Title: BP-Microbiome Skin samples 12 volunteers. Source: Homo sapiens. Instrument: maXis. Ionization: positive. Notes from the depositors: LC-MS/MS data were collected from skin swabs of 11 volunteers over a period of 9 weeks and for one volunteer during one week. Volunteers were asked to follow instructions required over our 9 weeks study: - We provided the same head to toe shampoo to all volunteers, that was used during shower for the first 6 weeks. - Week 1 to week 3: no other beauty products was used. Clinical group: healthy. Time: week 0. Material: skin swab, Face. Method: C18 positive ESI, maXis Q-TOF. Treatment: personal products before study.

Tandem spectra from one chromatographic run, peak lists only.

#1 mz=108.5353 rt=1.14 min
87.0044:100 87.0200:22 90.9447:58 98.0138:80

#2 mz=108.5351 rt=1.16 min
87.0044:55 90.9485:89 96.0077:100 98.0137:86 101.0581:33 105.0211:91

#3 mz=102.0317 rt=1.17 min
83.0514:61 88.0220:100 97.0282:45

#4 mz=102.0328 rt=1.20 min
79.0163:100 88.0207:46 97.0289:91

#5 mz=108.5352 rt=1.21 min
79.0181:87 87.0052:100 96.0108:81 98.0138:92

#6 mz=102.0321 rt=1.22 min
79.0164:52 85.0306:62 88.0225:100

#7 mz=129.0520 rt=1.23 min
98.5104:100 106.0321:40 111.0417:29 129.0484:19

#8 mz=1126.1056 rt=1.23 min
188.0698:93 205.0959:100 367.1430:32 398.0539:30 480.8463:53 501.2457:34 727.2926:28 828.9570:36 861.2318:30 869.7822:33 876.7024:42 899.5582:36 909.7049:34 921.9976:25 922.0263:54 922.0453:26 922.0695:33 999.7726:34

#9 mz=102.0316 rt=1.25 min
84.9610:41 88.0215:100 91.0244:46

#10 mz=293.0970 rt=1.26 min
95.0819:34 99.0478:39 132.0619:85 133.0652:29 151.1080:33 160.0567:100 180.1009:19 204.1160:45 231.1398:34 232.9349:38 234.9295:18 250.9624:27 264.1116:13 269.0353:37 286.1472:46

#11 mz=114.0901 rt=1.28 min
90.5168:31 95.6721:3 103.5231:16 114.0899:100

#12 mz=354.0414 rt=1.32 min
90.1201:61 116.1198:65 150.0031:94 168.0120:77 179.0141:61 183.0217:71 195.0203:61 199.0609:66 230.8734:100 235.2435:59 248.8538:63 265.0526:52 291.0406:81 310.0379:65 311.0291:57 317.1595:59 334.6826:57 337.0288:94

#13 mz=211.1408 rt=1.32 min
97.9883:43 114.0872:41 130.0846:64 147.9890:42 149.0550:39 149.0914:45 167.9502:31 184.0683:48 184.0899:19 193.1399:100 193.9474:11 195.1194:97 200.9079:40 211.1383:71 211.1429:42

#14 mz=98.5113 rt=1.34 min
79.0217:82 88.0244:100 96.0089:62

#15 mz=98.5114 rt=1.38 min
79.0182:96 87.0053:100 96.0069:68 96.0537:56

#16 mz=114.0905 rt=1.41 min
94.2483:14 114.0912:100

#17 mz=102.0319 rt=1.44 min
84.9610:29 88.0215:73 98.0315:100

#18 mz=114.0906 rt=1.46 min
96.0790:16 97.0303:14 104.7240:4 114.0895:100

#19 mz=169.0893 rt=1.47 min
89.0569:83 100.9523:63 109.0252:56 141.0518:20 149.0380:100 150.9957:63 151.0787:65 151.9719:65

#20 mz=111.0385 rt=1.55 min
79.0199:44 82.0220:42 87.0052:68 88.0211:77 94.0091:24 96.0099:72 97.0243:7 99.0098:100 99.0319:11 102.0196:9 103.9016:39 111.0395:26

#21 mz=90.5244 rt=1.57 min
88.0220:100

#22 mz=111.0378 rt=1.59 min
87.8678:58 88.0229:97 95.9485:23 96.0069:29 97.0261:31 99.0105:100 108.9526:22

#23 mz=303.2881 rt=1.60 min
140.0642:42 153.0619:35 167.1396:68 189.0371:39 234.9996:30 245.9240:44 255.0668:25 261.2441:42 263.0305:29 264.0567:28 276.8948:35 285.2787:100 287.1097:35

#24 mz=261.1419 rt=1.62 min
82.0292:26 123.1333:6 132.1014:100 140.9597:21 143.1038:22 143.9994:31 159.0968:25 169.0883:15 170.1135:18 198.1102:38 203.1005:18 206.1404:31 219.1462:19 220.9627:12 221.0366:25 244.1129:18 245.1048:26 261.1400:75

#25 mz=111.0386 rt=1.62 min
88.0246:46 90.0088:67 99.0116:100 100.0216:23 111.0354:38

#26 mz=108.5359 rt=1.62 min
77.9965:25 78.9069:16 87.0019:52 88.0039:38 88.0225:100 96.0205:49 98.0136:46

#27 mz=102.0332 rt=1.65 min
79.0187:100 87.0312:36 88.0246:84 91.0244:44 97.0244:37

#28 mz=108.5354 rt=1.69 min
76.9990:100 87.0034:88 90.9486:100

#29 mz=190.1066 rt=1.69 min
88.0729:40 105.9707:56 130.0843:94 143.9946:47 144.0161:30 149.0065:58 149.9495:50 154.0794:31 154.9616:53 167.9605:45 167.9786:73 171.1080:44 173.1141:98 190.1036:100

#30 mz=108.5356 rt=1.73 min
90.9467:100 95.0092:85 96.0088:84 98.0108:87 98.0276:79 106.0178:91
